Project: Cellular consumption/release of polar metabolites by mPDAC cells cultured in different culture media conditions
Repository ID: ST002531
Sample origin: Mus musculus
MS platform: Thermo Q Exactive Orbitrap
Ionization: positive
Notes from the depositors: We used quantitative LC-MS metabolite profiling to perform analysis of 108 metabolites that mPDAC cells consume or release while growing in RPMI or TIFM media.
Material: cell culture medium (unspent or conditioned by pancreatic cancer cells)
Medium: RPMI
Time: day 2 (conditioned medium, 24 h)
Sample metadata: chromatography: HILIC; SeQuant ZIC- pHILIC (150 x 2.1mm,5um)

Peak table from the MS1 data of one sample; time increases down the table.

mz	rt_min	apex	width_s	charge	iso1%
586.851	7.69	8.0e4	7	-	-
384.585	7.69	7.8e4	7	-	-
278.248	7.69	7.7e4	16	-	-
70.064	7.69	7.5e4	17	-	-
411.565	7.69	7.3e4	6	-	-
82.048	7.69	6.6e4	10	-	-
135.103	7.69	6.3e4	14	-	-
147.081	7.69	6.1e4	35	-	-
98.817	7.69	5.8e4	17	-	-
98.002	7.69	5.5e4	6	-	-
179.950	7.69	5.3e4	11	-	-
256.176	7.69	5.2e4	34	-	-
250.115	7.71	2.2e5	11	-	-
212.106	7.71	1.6e5	45	-	-
523.458	7.71	1.3e5	16	-	-
192.272	7.71	8.5e4	14	-	-
541.364	7.71	7.7e4	12	-	-
74.236	7.71	7.5e4	7	-	-
190.050	7.71	7.1e4	13	-	-
145.986	7.71	6.8e4	53	-	-
72.699	7.71	6.4e4	10	-	-
198.124	7.71	6.0e4	13	-	-
159.528	7.71	5.4e4	8	-	-
140.854	7.71	5.3e4	7	-	-
196.218	7.71	5.2e4	8	-	-
117.451	7.71	4.9e4	14	-	-
118.074	7.73	3.2e5	10	-	-
118.098	7.73	2.1e5	14	-	-
118.101	7.73	1.7e5	8	-	-
204.107	7.73	1.4e5	16	-	-
424.002	7.73	1.2e5	12	-	-
865.331	7.73	1.2e5	14	-	-
159.477	7.73	1.1e5	12	-	-
279.160	7.73	1.1e5	13	-	-
168.946	7.73	1.0e5	30	-	-
360.179	7.73	7.9e4	10	-	-
226.108	7.73	7.7e4	24	-	-
196.081	7.73	7.6e4	11	-	-
86.420	7.73	6.8e4	10	-	-
138.051	7.73	6.2e4	10	-	-
247.167	7.73	6.2e4	32	-	-
224.313	7.73	5.9e4	5	-	-
608.141	7.73	5.8e4	8	-	-
88.810	7.73	5.8e4	16	-	-
91.113	7.73	5.1e4	17	-	-
82.284	7.73	4.4e4	8	-	-
163.108	7.75	1.1e5	12	-	-
288.204	7.75	9.7e4	19	-	-
166.087	7.75	8.8e4	8	-	-
250.891	7.75	8.8e4	16	-	-
292.118	7.75	8.6e4	8	-	-
144.066	7.75	8.1e4	11	-	-
112.076	7.75	6.7e4	8	-	-
74.615	7.75	6.4e4	5	-	-
115.990	7.75	6.2e4	11	-	-
411.558	7.75	6.1e4	8	-	-
210.088	7.75	6.1e4	7	-	-
85.201	7.75	6.0e4	6	-	-
129.529	7.75	6.0e4	6	-	-
312.402	7.75	5.6e4	13	-	-
82.646	7.75	5.5e4	10	-	-
115.018	7.75	5.4e4	6	-	-
169.844	7.75	4.8e4	11	-	-
382.098	7.77	1.8e5	12	-	-
322.088	7.77	1.3e5	12	-	-
300.244	7.77	1.2e5	18	-	-
356.102	7.77	1.1e5	11	-	-
215.095	7.77	7.9e4	20	-	-
125.108	7.77	6.7e4	18	-	-
117.066	7.77	6.4e4	47	-	-
74.227	7.77	5.9e4	10	-	-
111.056	7.77	5.9e4	30	-	-
106.000	7.77	5.8e4	11	-	-
214.108	7.79	3.3e5	16	-	-
128.071	7.79	2.1e5	14	-	-
216.124	7.79	1.9e5	17	-	-
161.097	7.79	1.0e5	44	-	-
526.433	7.79	8.9e4	19	-	-
522.873	7.79	7.2e4	7	-	-
225.124	7.79	7.1e4	7	-	-
150.225	7.79	5.9e4	8	-	-
113.241	7.79	5.7e4	16	-	-
132.068	7.81	2.2e5	12	-	-
278.086	7.81	1.6e5	11	-	-
278.176	7.81	1.2e5	5	-	-
261.059	7.81	8.5e4	11	-	-
208.134	7.81	8.4e4	7	-	-
239.149	7.81	7.2e4	7	-	-
152.102	7.83	3.2e5	13	-	-
175.072	7.83	2.7e5	11	-	-
127.051	7.83	2.6e5	11	-	-
221.093	7.83	2.0e5	13	-	-
199.145	7.83	1.2e5	22	-	-
170.118	7.83	1.0e5	19	-	-
198.113	7.83	1.0e5	30	-	-
145.061	7.85	1.5e5	11	-	-
197.054	7.85	1.0e5	7	-	-
128.954	7.87	4.2e5	42	-	-
257.125	7.87	2.4e5	10	-	-
356.372	7.87	1.1e5	10	-	-
98.072	7.87	8.6e4	24	-	-
226.149	7.91	2.6e5	24	-	-
668.207	7.93	2.5e5	10	-	-
116.062	7.95	5.6e5	4	-	-
116.051	7.95	5.4e5	15	-	-
122.093	7.95	5.0e5	7	-	-
182.112	7.95	4.8e5	12	-	-
194.049	7.95	4.1e5	13	-	-
453.406	7.95	2.6e5	15	-	-
350.414	7.95	2.3e5	5	-	-
184.731	7.95	1.7e5	18	-	-
71.073	7.95	1.2e5	8	-	-
116.055	7.97	5.5e5	14	-	-
553.909	7.97	3.7e5	5	-	-
185.093	7.97	3.6e5	91	-	-
277.200	7.97	2.8e5	202	-	-
159.596	7.97	2.7e5	11	-	-
165.105	7.97	2.5e5	12	-	-
463.977	7.97	2.1e5	12	-	-
245.125	7.97	2.1e5	20	-	-
159.478	7.97	2.0e5	20	-	-
216.328	7.97	1.7e5	19	-	-
128.709	7.97	1.7e5	19	-	-
301.950	7.97	1.7e5	8	-	-
197.556	7.97	1.6e5	17	-	-
237.908	7.97	1.6e5	19	-	-
290.270	7.97	1.6e5	15	-	-
86.420	7.97	1.6e5	19	-	-
167.050	7.97	1.5e5	10	-	-
85.211	7.97	1.5e5	8	-	-
94.785	7.97	1.5e5	17	-	-
194.103	7.97	1.5e5	12	-	-
88.810	7.97	1.5e5	16	-	-
287.220	7.97	1.5e5	21	-	-
99.431	7.97	1.4e5	18	-	-
74.226	7.97	1.3e5	15	-	-
85.214	7.97	1.3e5	11	-	-
85.219	7.97	9.9e4	7	-	-
121.105	7.99	3.9e5	12	-	-
121.068	7.99	3.4e5	12	-	-
424.009	7.99	2.6e5	14	-	-
159.592	7.99	2.5e5	17	-	-
119.329	7.99	2.1e5	19	-	-
359.220	7.99	2.0e5	17	-	-
256.783	7.99	1.9e5	22	-	-
85.261	7.99	1.8e5	14	-	-
437.017	7.99	1.8e5	14	-	-
168.776	7.99	1.8e5	17	-	-
320.607	7.99	1.8e5	10	-	-
188.445	7.99	1.8e5	18	-	-
586.859	7.99	1.8e5	17	-	-
360.175	7.99	1.7e5	11	-	-
108.151	7.99	1.5e5	18	-	-
96.145	7.99	1.4e5	20	-	-
245.195	7.99	1.4e5	18	-	-
89.217	7.99	1.4e5	21	-	-
329.140	7.99	1.2e5	20	-	-
75.805	7.99	1.1e5	12	-	-
85.183	7.99	9.4e4	13	-	-
82.647	7.99	9.0e4	15	-	-
159.534	8.01	5.8e5	17	-	-
865.319	8.01	3.3e5	12	-	-
160.035	8.01	2.8e5	12	-	-
250.889	8.01	2.3e5	9	-	-
753.776	8.01	2.1e5	17	-	-
221.040	8.01	1.9e5	15	-	-
133.073	8.01	1.9e5	18	-	-
271.413	8.01	1.9e5	7	-	-
188.480	8.01	1.9e5	8	-	-
162.562	8.01	1.8e5	17	-	-
261.050	8.01	1.8e5	7	-	-
261.036	8.01	1.6e5	8	-	-
395.813	8.01	1.5e5	21	-	-
159.544	8.01	1.5e5	8	-	-
107.608	8.01	1.5e5	17	-	-
245.198	8.01	1.5e5	18	-	-
201.088	8.01	1.4e5	31	-	-
88.792	8.01	1.3e5	14	-	-
71.804	8.01	1.2e5	21	-	-
79.115	8.01	1.1e5	17	-	-
354.203	8.03	4.8e5	15	-	-
95.061	8.03	3.1e5	391	-	-
662.515	8.03	3.1e5	15	-	-
523.458	8.03	3.0e5	15	-	-
350.417	8.03	2.8e5	11	-	-
144.157	8.03	2.2e5	14	-	-
335.080	8.03	2.2e5	7	-	-
294.444	8.03	2.1e5	15	-	-
469.807	8.03	1.9e5	14	-	-
92.482	8.03	1.9e5	19	-	-
264.961	8.03	1.8e5	19	-	-
411.559	8.03	1.8e5	9	-	-
211.764	8.03	1.7e5	19	-	-
173.116	8.03	1.7e5	19	-	-
506.439	8.03	1.7e5	18	-	-
109.809	8.03	1.7e5	17	-	-
165.625	8.03	1.7e5	20	-	-
106.000	8.03	1.6e5	18	-	-
104.427	8.03	1.6e5	18	-	-
149.337	8.03	1.5e5	12	-	-
